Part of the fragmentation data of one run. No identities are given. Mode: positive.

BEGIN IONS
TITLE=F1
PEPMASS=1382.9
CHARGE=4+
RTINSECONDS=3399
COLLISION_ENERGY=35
1997.5 100
1948.2 44
1976.2 42
1971.4 26
1991.9 18
1959.3 16
1981.4 12
1924.8 10
1899.8 10
1913.8 8
1974.6 6
1943.1 5
1888.1 5
1965.5 4
1982.3 4
1955.8 3
1915.5 3
1902.1 2
END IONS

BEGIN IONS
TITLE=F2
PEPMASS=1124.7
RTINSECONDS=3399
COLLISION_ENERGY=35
1063.1 100
1075.7 92
1022.9 53
765.5 44
1108.6 31
569.1 20
814.6 18
433.3 17
827.7 16
1108.0 16
600.4 15
552.2 13
562.7 11
730.4 11
707.7 10
1058.9 9
926.9 9
842.8 8
END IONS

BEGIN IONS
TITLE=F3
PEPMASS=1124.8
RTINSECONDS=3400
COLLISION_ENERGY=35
1111.0 100
1020.0 83
979.4 63
1045.5 31
926.3 24
507.4 19
1102.4 18
1027.7 17
834.7 17
799.2 12
624.4 12
847.5 9
END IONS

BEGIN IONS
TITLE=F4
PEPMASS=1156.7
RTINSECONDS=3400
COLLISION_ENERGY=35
1110.9 100
633.9 65
1003.9 51
758.2 41
1134.0 25
1088.5 20
1042.1 18
1042.7 18
818.0 16
1139.7 15
1146.2 14
1007.8 14
947.2 9
1052.0 8
1112.6 7
917.5 7
329.4 7
353.6 7
END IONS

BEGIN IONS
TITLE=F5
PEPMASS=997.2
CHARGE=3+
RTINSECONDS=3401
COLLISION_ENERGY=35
473.3 100
1996.9 95
1887.3 37
1970.9 35
1960.7 32
1990.1 32
1999.1 25
1973.0 25
1962.3 24
1928.8 20
865.5 19
474.4 18
1894.0 17
1947.7 17
1944.4 16
1991.6 15
1981.8 14
1949.4 12
END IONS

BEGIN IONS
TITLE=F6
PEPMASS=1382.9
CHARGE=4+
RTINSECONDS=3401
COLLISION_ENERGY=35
1992.9 100
1891.7 95
1948.6 57
1957.9 35
1930.7 29
1971.3 24
1969.9 21
1986.2 20
1988.9 15
1987.2 14
1989.6 14
1932.8 14
1895.4 13
1962.0 11
1959.7 10
1734.9 10
1907.7 9
1870.7 9
END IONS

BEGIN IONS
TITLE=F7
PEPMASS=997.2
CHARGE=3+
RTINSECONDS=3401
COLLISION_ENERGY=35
1995.5 100
1983.9 62
1970.3 38
1979.3 13
474.4 13
473.3 12
1965.5 11
1940.3 10
1981.7 10
1833.8 9
866.5 7
1996.6 6
1906.7 6
1960.6 5
1913.5 5
1814.0 5
1809.1 5
980.2 5
END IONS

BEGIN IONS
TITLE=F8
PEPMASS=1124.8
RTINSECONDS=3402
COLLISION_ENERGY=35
1093.1 100
880.6 82
919.9 66
406.9 65
850.9 60
1105.1 60
761.5 55
926.4 52
1049.8 40
1107.5 35
1035.9 33
807.7 29
907.0 26
409.0 24
868.6 21
1048.8 20
755.3 19
916.4 16
END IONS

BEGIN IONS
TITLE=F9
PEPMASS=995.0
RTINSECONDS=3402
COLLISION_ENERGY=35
945.3 100
865.6 57
722.5 36
976.7 28
979.0 25
864.8 21
881.6 20
768.6 16
837.4 14
750.4 14
683.3 14
866.7 14
965.3 12
924.9 12
979.8 12
950.4 12
767.6 10
848.5 10
END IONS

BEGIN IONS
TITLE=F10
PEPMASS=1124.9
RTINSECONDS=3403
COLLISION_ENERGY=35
1106.7 100
1103.0 98
1012.2 67
991.3 66
771.2 65
827.6 58
893.4 46
1094.1 43
1001.6 39
940.9 36
880.6 30
1033.6 26
994.7 25
843.5 23
889.3 23
1036.1 23
1089.1 21
932.3 21
END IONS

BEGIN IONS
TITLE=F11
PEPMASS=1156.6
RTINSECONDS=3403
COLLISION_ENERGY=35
1139.5 100
866.5 43
1099.6 29
772.4 25
1112.6 20
625.4 18
549.4 17
921.3 16
1138.8 13
908.5 12
638.5 12
982.2 12
1091.0 12
967.6 10
988.6 10
384.3 9
1059.7 8
641.3 7
END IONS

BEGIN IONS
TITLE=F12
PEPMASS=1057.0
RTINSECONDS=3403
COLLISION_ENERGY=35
583.7 100
1012.6 46
908.5 45
969.5 30
809.8 24
585.3 24
1039.9 21
455.3 20
1028.4 20
605.5 18
565.3 17
887.8 17
746.9 16
475.4 14
944.9 12
428.6 11
792.9 11
697.1 11
END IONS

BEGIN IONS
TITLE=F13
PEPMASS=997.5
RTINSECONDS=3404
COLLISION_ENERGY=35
473.3 100
865.6 32
572.4 15
699.6 13
932.9 11
752.6 10
700.7 9
798.6 9
895.5 8
914.3 7
857.8 6
939.6 6
671.4 6
524.8 5
903.6 5
874.8 5
900.3 5
978.7 5
END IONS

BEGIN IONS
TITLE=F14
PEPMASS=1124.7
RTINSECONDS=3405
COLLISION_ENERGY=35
950.8 100
1054.0 97
1079.4 70
880.9 64
1075.3 57
781.5 55
1109.6 51
1056.3 48
827.7 35
996.5 26
1020.9 20
567.0 18
812.4 13
1042.3 13
END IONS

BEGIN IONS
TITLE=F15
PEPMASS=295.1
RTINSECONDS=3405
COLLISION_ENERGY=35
267.1 100
120.0 34
277.2 17
250.2 5
END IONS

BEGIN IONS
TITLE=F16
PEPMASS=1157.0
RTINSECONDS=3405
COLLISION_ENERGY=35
1138.8 100
1108.2 77
1069.4 65
1034.4 59
963.9 54
885.6 44
778.4 38
1007.0 33
1096.5 33
766.7 33
1102.9 32
682.3 27
723.9 27
632.8 27
450.3 22
645.4 20
872.5 19
947.5 18
END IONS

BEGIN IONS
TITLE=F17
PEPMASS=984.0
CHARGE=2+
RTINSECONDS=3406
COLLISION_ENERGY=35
1863.2 100
1948.7 82
1914.1 79
1962.2 58
887.6 54
1869.7 49
1929.4 36
1901.0 35
886.6 35
1932.2 31
1922.5 25
1967.2 20
1950.3 19
959.4 17
1958.4 16
1844.3 15
1954.6 15
1959.3 15
END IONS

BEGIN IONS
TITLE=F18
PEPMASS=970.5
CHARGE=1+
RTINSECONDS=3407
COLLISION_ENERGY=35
726.3 100
482.0 90
806.3 71
489.2 69
735.3 63
698.2 48
411.0 33
918.7 30
896.2 29
887.5 28
579.3 24
945.0 21
429.4 19
953.1 18
826.2 18
871.8 16
868.3 16
552.9 16
END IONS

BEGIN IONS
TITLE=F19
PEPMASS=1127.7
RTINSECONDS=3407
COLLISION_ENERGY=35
1074.1 100
835.6 90
1003.7 90
1075.0 78
941.2 66
1077.6 47
1045.0 45
1103.3 44
503.6 38
1024.9 33
1072.1 26
1110.0 24
1083.9 24
912.4 24
898.8 21
975.3 20
441.3 20
1100.9 19
END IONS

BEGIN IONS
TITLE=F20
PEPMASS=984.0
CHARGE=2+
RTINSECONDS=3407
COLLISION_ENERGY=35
1962.6 100
1960.6 67
887.7 40
910.3 33
1927.5 31
1956.9 30
1931.4 29
1012.7 28
1057.7 27
886.7 24
1246.9 22
966.7 20
1945.5 20
960.4 17
1912.3 16
1160.7 16
948.8 16
1318.2 15
END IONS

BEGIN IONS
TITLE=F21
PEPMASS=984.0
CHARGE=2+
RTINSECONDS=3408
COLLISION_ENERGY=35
1947.0 100
1960.1 46
1879.7 38
1231.8 36
886.7 29
1159.9 28
1962.6 26
806.5 25
1160.8 22
1899.3 21
1953.7 21
735.4 16
807.6 14
1111.3 13
1937.4 13
1967.9 11
887.8 11
1230.8 11
END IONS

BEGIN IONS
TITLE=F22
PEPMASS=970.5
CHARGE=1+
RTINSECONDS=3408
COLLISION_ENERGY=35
735.6 100
841.1 60
740.4 47
952.6 42
817.5 40
856.6 34
491.9 33
489.4 32
962.4 29
716.5 27
659.4 27
776.6 26
874.7 25
829.8 25
951.9 24
918.4 24
949.0 23
935.2 23
END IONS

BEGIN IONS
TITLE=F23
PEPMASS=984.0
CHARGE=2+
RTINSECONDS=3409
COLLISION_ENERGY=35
1967.9 100
1868.5 84
1159.7 41
1873.1 33
1968.5 31
806.4 31
1160.7 28
1929.7 27
1870.4 26
1878.8 26
1231.8 24
1963.9 23
964.4 21
735.5 19
1040.5 19
1960.2 18
1230.7 16
1232.9 16
END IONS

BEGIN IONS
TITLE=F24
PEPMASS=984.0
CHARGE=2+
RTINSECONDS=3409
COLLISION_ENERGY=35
1947.4 100
1951.1 72
1965.4 71
1853.7 70
887.6 69
1929.0 63
1850.2 62
1804.5 45
1962.1 42
1161.7 35
966.9 35
1018.0 33
1941.7 31
1956.9 30
950.6 27
886.5 27
958.3 26
1952.1 26
END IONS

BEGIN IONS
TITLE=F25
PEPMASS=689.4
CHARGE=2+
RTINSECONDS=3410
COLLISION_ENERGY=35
838.5 100
1148.4 55
540.1 51
1001.6 45
377.1 18
821.1 10
594.3 9
671.5 8
655.8 8
761.3 8
662.1 8
678.4 7
669.1 7
784.4 7
670.1 6
630.0 6
609.4 6
230.2 6
END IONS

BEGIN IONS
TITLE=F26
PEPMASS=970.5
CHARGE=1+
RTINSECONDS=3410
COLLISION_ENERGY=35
726.1 100
489.3 60
482.2 44
560.3 30
806.5 30
698.2 25
659.3 24
579.4 22
735.3 18
952.4 15
919.3 14
807.7 13
898.7 13
415.8 11
593.7 8
736.4 8
731.1 7
888.0 7
END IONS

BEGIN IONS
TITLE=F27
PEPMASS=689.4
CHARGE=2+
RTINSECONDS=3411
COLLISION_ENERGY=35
838.5 100
1148.3 61
540.0 43
1001.6 31
377.0 17
230.3 11
609.5 9
679.8 9
674.5 7
805.2 6
278.2 6
637.2 6
680.7 5
633.1 5
764.1 5
594.0 5
725.7 5
784.1 4
END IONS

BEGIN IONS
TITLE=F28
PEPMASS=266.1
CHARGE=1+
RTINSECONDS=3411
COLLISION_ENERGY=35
220.1 100
248.1 80
166.1 67
237.2 4
119.9 3
END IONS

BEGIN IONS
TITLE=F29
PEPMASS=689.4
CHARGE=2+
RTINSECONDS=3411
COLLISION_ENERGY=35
838.5 100
1148.3 67
540.1 48
1001.5 41
377.2 26
839.5 23
1149.5 17
609.3 15
278.0 10
230.1 10
784.1 10
594.5 9
541.3 7
637.4 7
734.6 6
501.3 6
778.7 5
1002.7 5
END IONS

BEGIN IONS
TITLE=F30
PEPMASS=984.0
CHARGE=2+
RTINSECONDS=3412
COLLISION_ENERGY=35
1913.1 100
1869.9 51
1923.9 34
1160.7 28
1887.1 25
971.3 18
1231.7 17
806.5 17
1847.0 13
735.4 12
1897.1 12
1948.9 12
1230.6 10
1938.3 9
1159.7 9
1664.9 7
1966.3 7
807.5 7
END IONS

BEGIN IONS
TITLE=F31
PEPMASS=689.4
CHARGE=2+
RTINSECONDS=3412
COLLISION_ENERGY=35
838.5 100
1148.3 51
540.1 38
1001.7 26
377.2 20
594.4 12
230.2 10
784.2 7
772.4 6
609.4 6
660.0 5
741.6 5
278.1 5
735.4 4
511.8 4
551.0 4
678.1 4
633.1 4
END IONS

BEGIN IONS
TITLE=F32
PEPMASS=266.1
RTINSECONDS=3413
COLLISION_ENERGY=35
220.0 100
248.0 84
166.0 75
237.2 7
END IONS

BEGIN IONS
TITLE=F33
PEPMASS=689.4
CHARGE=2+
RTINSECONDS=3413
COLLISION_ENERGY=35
838.4 100
1148.3 39
540.2 37
1001.5 29
839.6 23
377.0 17
1149.6 11
609.4 10
278.1 8
594.4 7
230.2 6
784.3 6
772.7 5
1002.7 4
671.0 4
541.2 4
734.7 4
512.0 3
END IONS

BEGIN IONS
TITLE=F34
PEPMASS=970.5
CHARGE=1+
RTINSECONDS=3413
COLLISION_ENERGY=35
885.2 100
902.5 82
809.2 62
935.8 60
772.6 56
508.2 51
868.2 41
706.7 38
807.3 36
837.2 30
692.8 29
808.4 27
839.5 27
798.5 25
915.1 25
702.9 22
900.6 22
736.8 22
END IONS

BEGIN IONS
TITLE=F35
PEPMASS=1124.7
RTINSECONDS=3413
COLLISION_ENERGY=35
1049.0 100
1034.3 90
880.7 87
1106.4 49
1074.5 34
762.5 32
995.0 28
844.5 23
1112.3 23
1081.5 20
1080.8 18
831.4 17
827.6 16
1003.7 16
668.3 15
1024.8 13
653.4 11
479.5 7
END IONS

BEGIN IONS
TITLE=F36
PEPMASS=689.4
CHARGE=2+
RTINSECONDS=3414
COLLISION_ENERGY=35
838.4 100
540.1 51
1148.4 51
1001.5 36
377.2 20
839.5 15
609.5 10
784.1 8
230.2 8
594.4 7
1002.6 7
278.1 6
1149.6 6
541.2 4
772.6 3
761.4 3
637.1 3
820.9 2
END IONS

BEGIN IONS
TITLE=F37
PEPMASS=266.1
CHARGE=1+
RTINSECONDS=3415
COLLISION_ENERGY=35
220.0 100
248.0 82
166.0 58
237.1 11
END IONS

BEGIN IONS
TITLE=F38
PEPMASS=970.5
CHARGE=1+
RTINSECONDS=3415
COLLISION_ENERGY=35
956.2 100
806.6 98
960.5 97
874.8 63
858.3 62
759.5 61
857.1 58
852.3 57
923.0 55
747.6 48
752.5 41
928.5 37
766.5 33
839.8 32
727.1 31
853.8 30
775.1 26
473.2 26
END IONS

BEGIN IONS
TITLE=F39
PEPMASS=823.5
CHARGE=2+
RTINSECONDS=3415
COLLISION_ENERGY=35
709.4 100
360.3 31
245.1 22
681.4 22
1039.8 22
782.0 16
951.6 16
431.4 14
810.9 13
607.3 13
437.3 11
941.6 11
883.7 10
544.0 10
791.8 10
691.5 9
959.6 9
888.3 9
END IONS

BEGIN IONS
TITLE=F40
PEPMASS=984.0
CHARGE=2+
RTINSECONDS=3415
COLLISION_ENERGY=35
1950.5 100
1930.7 53
1904.2 48
1941.0 34
1961.0 32
1861.9 31
1898.4 24
1935.5 20
1873.4 12
1786.3 12
1951.1 12
1101.8 12
916.6 12
1049.6 9
1939.7 8
1914.3 8
791.0 7
993.5 6
END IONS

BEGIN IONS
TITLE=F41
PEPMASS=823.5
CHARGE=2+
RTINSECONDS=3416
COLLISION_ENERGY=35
1039.7 100
920.0 80
879.0 69
889.5 66
1019.0 52
691.3 49
728.9 44
1089.5 38
934.1 38
951.4 35
1138.7 33
767.2 32
891.2 30
852.1 29
607.4 29
902.2 26
508.1 26
1170.4 25
END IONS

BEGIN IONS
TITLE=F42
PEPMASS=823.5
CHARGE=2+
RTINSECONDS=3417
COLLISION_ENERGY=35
709.4 100
1039.6 61
607.3 57
360.2 27
508.3 17
778.6 13
245.1 12
900.0 12
893.6 12
758.2 11
681.4 9
977.9 8
960.4 8
431.2 8
1014.9 8
941.4 7
1094.5 7
1138.8 6
END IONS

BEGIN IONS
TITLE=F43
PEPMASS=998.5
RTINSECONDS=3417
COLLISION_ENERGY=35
938.5 100
937.9 17
914.4 15
839.3 15
962.6 15
923.4 14
700.3 13
961.5 12
573.3 12
979.7 11
908.7 10
898.6 9
968.7 9
474.7 9
740.3 8
900.6 6
707.8 6
899.7 6
END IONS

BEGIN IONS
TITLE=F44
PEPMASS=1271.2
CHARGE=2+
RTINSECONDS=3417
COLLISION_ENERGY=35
1995.3 100
1982.7 98
1994.0 89
1919.4 50
1972.9 40
1913.0 35
1943.7 32
1913.8 31
1967.4 26
1837.6 23
1996.0 22
1997.6 15
1340.0 15
1158.8 14
1485.0 12
1338.8 11
1866.7 11
1112.8 11
END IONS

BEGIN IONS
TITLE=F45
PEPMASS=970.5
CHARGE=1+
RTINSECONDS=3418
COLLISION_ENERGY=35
940.8 100
909.9 88
927.5 81
943.4 80
822.2 78
726.1 77
700.3 76
888.8 68
939.2 67
879.6 66
698.4 64
561.6 61
735.5 53
906.1 52
934.2 52
960.3 52
807.8 51
824.5 49
END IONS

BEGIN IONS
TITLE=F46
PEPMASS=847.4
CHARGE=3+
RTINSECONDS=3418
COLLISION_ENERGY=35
1993.8 100
1930.7 32
1987.0 28
1949.4 24
1999.1 22
991.0 14
1932.3 11
1984.9 10
1923.3 10
1919.1 9
1993.0 9
941.6 9
832.8 8
802.9 8
794.4 8
1947.4 8
1950.9 7
1920.4 7
END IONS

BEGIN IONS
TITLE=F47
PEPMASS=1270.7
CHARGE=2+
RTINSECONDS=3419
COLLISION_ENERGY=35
1992.5 100
1964.2 71
1960.6 30
1993.9 18
1988.4 17
1977.9 15
1872.7 13
1965.1 8
1923.4 7
1993.2 7
1932.7 6
1982.6 5
1938.2 5
1989.9 4
1158.8 3
1289.0 3
1979.1 2
1941.4 2
END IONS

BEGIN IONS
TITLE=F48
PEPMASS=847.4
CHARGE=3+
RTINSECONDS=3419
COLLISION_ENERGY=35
991.1 100
1994.7 67
1026.8 50
941.3 40
560.4 28
1975.4 25
1979.8 22
1918.6 20
942.0 20
1941.9 19
794.7 18
868.3 17
1974.4 16
1989.6 14
659.3 14
1928.3 14
750.5 14
1148.7 13
END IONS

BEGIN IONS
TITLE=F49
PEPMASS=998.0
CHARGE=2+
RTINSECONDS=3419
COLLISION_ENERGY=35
1943.3 100
938.4 59
1057.6 52
1988.8 45
1977.7 45
1995.3 34
839.5 22
1991.1 21
1993.1 19
1966.0 15
923.6 12
1918.8 11
1883.2 10
1156.8 8
908.5 7
939.4 7
1938.5 7
1972.7 6
END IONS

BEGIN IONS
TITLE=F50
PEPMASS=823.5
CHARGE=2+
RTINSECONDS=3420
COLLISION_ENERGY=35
1039.7 100
709.4 83
607.3 62
908.6 18
360.2 15
508.2 13
757.8 13
913.9 12
989.6 11
1189.6 10
245.1 8
1138.7 8
431.1 8
944.2 7
877.3 7
930.9 7
562.4 7
773.9 7
END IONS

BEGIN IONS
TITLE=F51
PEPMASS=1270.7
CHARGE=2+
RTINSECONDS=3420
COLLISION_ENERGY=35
1991.8 100
1998.1 98
1987.0 88
1977.8 78
1990.2 75
1983.5 69
1993.8 38
1996.0 35
1865.8 31
1928.0 29
1995.4 17
1951.2 17
1158.9 15
1985.1 15
1954.9 13
1887.4 12
1970.2 11
1925.4 10
END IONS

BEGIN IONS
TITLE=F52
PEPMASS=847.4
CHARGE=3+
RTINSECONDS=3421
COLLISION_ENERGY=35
1996.4 100
1956.9 18
1890.1 16
1990.0 15
1965.2 13
1928.8 12
1988.5 11
1966.0 8
1972.7 8
1935.7 8
1960.2 8
1980.5 8
1992.5 7
1991.1 7
750.6 6
1947.7 6
1133.8 6
1973.9 5
END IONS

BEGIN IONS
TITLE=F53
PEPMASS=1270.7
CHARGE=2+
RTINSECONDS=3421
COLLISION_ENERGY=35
1965.7 100
1880.4 81
1983.3 68
1836.7 49
1973.0 49
1995.9 48
1158.5 43
1859.1 32
1761.3 31
1189.2 30
1921.3 27
1254.1 27
1769.3 24
1975.6 24
1159.1 23
1915.5 23
1992.7 22
1920.0 22
END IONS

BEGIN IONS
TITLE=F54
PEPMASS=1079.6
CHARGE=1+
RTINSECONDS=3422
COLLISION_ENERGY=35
831.6 100
948.6 84
885.5 74
1061.6 41
902.5 32
1058.2 20
982.6 19
930.3 19
1062.6 12
849.8 11
494.5 11
577.3 9
756.5 8
832.8 7
803.9 7
426.6 7
623.6 6
637.2 6
END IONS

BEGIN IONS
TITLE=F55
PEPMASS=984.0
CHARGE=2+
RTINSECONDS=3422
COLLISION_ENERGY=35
910.4 100
1057.6 77
1058.7 23
909.4 18
911.6 17
1156.5 13
811.3 12
1492.5 10
892.6 8
475.3 7
900.3 7
1451.8 7
908.5 6
516.3 6
1493.5 5
1255.7 5
603.3 4
1157.8 4
END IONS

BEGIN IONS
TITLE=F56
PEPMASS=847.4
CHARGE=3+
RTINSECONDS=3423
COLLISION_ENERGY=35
990.9 100
1941.7 77
941.4 60
1984.2 46
1975.2 41
794.4 29
1983.0 28
560.3 27
1965.1 26
1026.7 26
867.9 17
1981.9 15
1035.4 14
1133.8 13
836.4 13
1934.9 13
942.2 13
1993.8 13
END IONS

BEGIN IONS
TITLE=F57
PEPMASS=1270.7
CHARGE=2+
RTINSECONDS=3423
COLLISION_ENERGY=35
1985.5 100
1886.4 47
1989.7 16
1962.9 15
1960.5 13
1158.8 12
1873.0 10
1971.9 10
1955.1 8
1975.1 8
1992.4 8
1998.6 7
1396.2 7
1934.7 7
1925.3 7
1969.2 5
1973.8 5
1906.5 5
END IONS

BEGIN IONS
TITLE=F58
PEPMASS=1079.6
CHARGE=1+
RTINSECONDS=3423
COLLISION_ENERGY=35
831.5 100
1061.5 76
885.4 44
787.7 42
948.9 42
910.7 32
902.4 32
1052.0 28
1035.7 24
903.2 21
803.7 21
655.6 20
982.7 19
930.7 18
832.7 14
494.4 14
969.9 12
1021.5 11
END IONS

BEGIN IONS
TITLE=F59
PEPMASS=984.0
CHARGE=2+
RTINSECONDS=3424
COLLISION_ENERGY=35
910.4 100
1057.6 89
1058.6 28
909.6 25
911.4 20
1156.6 14
811.3 13
908.5 11
892.5 9
900.6 9
475.3 8
1927.0 7
1451.7 7
516.3 7
1157.5 7
1949.6 6
1878.8 5
1255.7 5
END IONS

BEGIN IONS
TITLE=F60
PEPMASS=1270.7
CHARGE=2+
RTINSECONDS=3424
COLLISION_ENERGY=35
1964.7 100
1994.5 89
1993.2 73
1972.6 42
1975.6 40
1963.2 29
1997.1 28
1889.5 28
1998.0 28
1921.3 27
1983.2 21
1914.4 21
1928.2 20
1942.8 19
1959.2 18
1995.5 17
1858.7 15
1853.2 15
END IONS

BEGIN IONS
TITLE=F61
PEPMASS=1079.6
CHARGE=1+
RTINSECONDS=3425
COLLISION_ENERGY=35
831.5 100
885.6 71
948.7 64
1061.6 61
902.6 32
1062.5 23
738.4 23
930.5 20
849.6 15
982.6 12
949.8 8
655.5 7
494.4 6
1034.6 6
942.8 6
734.7 6
605.5 5
751.4 5
END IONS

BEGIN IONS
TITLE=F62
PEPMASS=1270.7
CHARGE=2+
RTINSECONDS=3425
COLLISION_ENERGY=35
1945.4 100
1967.6 19
1963.1 17
1978.0 15
1907.9 14
1987.7 10
1960.3 9
1982.5 9
1901.4 8
1915.1 7
1857.0 7
1950.3 6
1958.9 6
1864.0 5
1158.7 5
1920.9 5
1948.9 4
1923.5 4
END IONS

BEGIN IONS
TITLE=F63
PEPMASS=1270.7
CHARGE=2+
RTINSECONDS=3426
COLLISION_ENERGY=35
1972.8 100
1911.3 83
1937.0 44
1947.1 28
1955.5 28
1999.5 27
1977.5 24
1998.8 24
1380.2 14
1881.6 13
1967.7 13
1966.6 12
1993.1 12
1986.0 9
1928.9 9
1515.2 9
1950.5 8
1886.6 8
END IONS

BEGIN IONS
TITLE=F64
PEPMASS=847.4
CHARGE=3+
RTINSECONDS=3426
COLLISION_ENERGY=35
991.2 100
941.6 78
1980.3 66
1026.5 37
1947.2 35
794.6 31
560.3 21
659.3 20
1027.1 19
867.9 18
1960.0 14
1923.4 14
489.3 12
868.5 11
1983.8 10
1148.7 7
735.4 7
1941.7 6
END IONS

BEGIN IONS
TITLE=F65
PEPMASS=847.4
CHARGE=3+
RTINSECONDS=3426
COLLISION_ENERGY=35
1999.8 100
1985.1 48
1998.1 44
1988.3 42
1952.3 39
1960.8 24
1996.2 22
1996.8 16
1978.2 16
1998.9 15
1929.5 15
1970.6 10
1968.9 9
1982.8 9
749.4 9
750.5 8
1935.2 6
1960.1 6
END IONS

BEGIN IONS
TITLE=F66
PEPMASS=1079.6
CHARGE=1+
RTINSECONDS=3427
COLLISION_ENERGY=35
1062.7 100
886.7 89
1019.0 53
983.7 49
832.6 46
949.5 44
831.9 38
885.9 37
903.8 36
1063.9 21
931.5 19
606.4 18
609.0 17
721.8 14
1035.8 13
804.5 11
1036.6 11
789.0 9
END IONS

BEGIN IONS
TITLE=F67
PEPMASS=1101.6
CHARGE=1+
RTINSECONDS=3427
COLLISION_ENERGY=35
988.6 100
1057.7 53
1083.7 22
889.6 11
944.7 10
942.7 10
970.7 7
601.5 4
972.6 4
841.6 4
594.5 3
776.7 3
END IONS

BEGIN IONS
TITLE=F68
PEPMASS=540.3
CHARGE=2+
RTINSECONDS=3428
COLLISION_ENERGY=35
607.3 100
473.3 56
508.3 17
572.3 12
948.3 4
409.2 2
END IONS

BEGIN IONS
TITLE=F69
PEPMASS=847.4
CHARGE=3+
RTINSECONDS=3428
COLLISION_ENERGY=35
1996.2 100
1993.1 63
1967.0 59
1987.3 56
1861.6 37
1967.8 37
1971.5 36
1133.6 34
750.4 32
1957.5 32
1933.9 31
1912.8 30
1940.3 29
774.3 23
749.5 23
1204.7 22
1946.8 22
1022.7 22
END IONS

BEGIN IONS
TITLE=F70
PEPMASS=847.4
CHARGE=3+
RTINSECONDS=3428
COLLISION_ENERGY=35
941.6 100
991.0 94
1026.7 83
991.7 48
794.6 38
867.9 36
560.3 31
659.3 23
1993.4 20
489.3 17
868.5 14
1994.2 13
1982.5 12
927.5 11
1148.7 11
735.3 9
1997.9 8
1988.8 8
END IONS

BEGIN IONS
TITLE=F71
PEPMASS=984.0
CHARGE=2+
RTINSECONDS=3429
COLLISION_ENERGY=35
1057.6 100
910.5 89
909.8 42
811.3 21
1909.4 19
908.7 17
1156.5 16
1492.5 14
1868.1 11
1958.4 11
1961.5 10
892.6 10
475.2 9
1942.0 9
1967.3 9
1255.8 9
516.2 8
1955.5 7
END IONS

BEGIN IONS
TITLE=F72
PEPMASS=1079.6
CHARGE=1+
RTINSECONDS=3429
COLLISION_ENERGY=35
949.7 100
1062.6 78
1067.6 71
1065.5 57
831.9 39
981.7 35
1034.9 32
832.7 25
885.6 23
1019.8 19
758.5 16
982.8 15
1004.7 13
933.0 12
887.3 12
473.1 12
902.6 12
577.7 12
END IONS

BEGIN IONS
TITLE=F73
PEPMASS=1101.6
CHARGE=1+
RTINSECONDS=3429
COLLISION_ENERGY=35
988.6 100
1057.7 55
1083.8 21
889.6 16
944.6 12
942.6 10
972.6 5
970.6 5
601.5 5
594.5 3
841.6 3
629.5 3
495.4 2
END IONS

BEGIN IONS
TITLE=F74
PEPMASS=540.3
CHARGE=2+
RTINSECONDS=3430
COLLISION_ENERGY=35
607.3 100
473.3 56
508.3 20
572.4 12
948.2 4
END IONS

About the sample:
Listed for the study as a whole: food metagenome, blank sample
MS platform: LTQ-FT (Thermo Fisher Scientific)
This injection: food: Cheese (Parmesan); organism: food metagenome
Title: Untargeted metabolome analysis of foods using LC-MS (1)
